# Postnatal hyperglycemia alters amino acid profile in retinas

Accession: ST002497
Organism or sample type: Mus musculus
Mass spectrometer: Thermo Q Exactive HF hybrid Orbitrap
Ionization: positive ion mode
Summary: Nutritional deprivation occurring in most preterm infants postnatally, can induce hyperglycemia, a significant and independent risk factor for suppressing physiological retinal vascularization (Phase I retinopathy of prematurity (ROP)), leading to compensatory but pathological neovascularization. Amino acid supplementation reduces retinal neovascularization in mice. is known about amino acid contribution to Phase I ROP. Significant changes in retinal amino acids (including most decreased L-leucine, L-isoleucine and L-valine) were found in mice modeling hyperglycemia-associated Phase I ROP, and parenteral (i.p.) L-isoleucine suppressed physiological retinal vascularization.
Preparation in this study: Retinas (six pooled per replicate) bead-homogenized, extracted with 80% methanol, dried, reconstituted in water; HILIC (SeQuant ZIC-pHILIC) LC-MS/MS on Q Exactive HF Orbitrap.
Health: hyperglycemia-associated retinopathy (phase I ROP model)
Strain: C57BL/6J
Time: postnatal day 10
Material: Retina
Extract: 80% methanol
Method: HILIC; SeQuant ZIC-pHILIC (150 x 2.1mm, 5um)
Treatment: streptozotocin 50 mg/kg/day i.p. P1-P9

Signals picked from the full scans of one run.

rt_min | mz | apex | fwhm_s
18.06 | 112.0873 | 6.3e4 | 85
18.06 | 779.7928 | 5.0e4 | 46
18.06 | 84.0814 | 4.9e4 | 27
18.06 | 660.1333 | 4.3e4 | 24
18.06 | 183.1103 | 3.6e4 | 22
18.06 | 106.9720 | 3.4e4 | 111
18.08 | 451.1194 | 8.4e4 | 15
18.08 | 473.1014 | 4.3e4 | 15
18.19 | 144.1019 | 1.2e5 | 27
18.29 | 705.3080 | 4.1e4 | 17
18.31 | 124.0961 | 1.0e5 | 19
18.31 | 246.2522 | 9.1e4 | 18
18.31 | 229.1544 | 6.8e4 | 22
18.31 | 144.1075 | 5.1e4 | 19
18.33 | 247.1785 | 1.0e5 | 23
18.33 | 246.1120 | 9.9e4 | 7
18.36 | 705.2231 | 4.2e4 | 21
18.40 | 268.1627 | 9.8e4 | 21
18.43 | 246.1096 | 8.4e4 | 18
18.43 | 186.9118 | 5.5e4 | 101
18.43 | 238.8978 | 4.2e4 | 101
18.43 | 117.1025 | 3.4e4 | 22
18.52 | 325.1602 | 5.2e4 | 29
18.54 | 234.9175 | 5.2e4 | 101
18.56 | 203.9555 | 1.1e5 | 105
18.59 | 239.9318 | 7.3e4 | 105
18.61 | 137.9839 | 2.2e5 | 108
18.61 | 202.9214 | 1.9e5 | 103
18.61 | 142.9386 | 7.2e4 | 105
18.63 | 168.9460 | 1.0e5 | 104
18.63 | 268.8930 | 6.6e4 | 100
18.63 | 218.9840 | 6.5e4 | 112
18.70 | 162.9290 | 1.3e5 | 104
18.70 | 96.9579 | 7.4e4 | 108
18.72 | 136.9499 | 6.3e4 | 104
18.79 | 144.9275 | 4.4e4 | 104
18.82 | 88.0876 | 4.8e4 | 32
18.91 | 147.1448 | 8.1e4 | 8
18.98 | 147.0797 | 1.4e5 | 7
18.98 | 331.0161 | 3.7e4 | 49
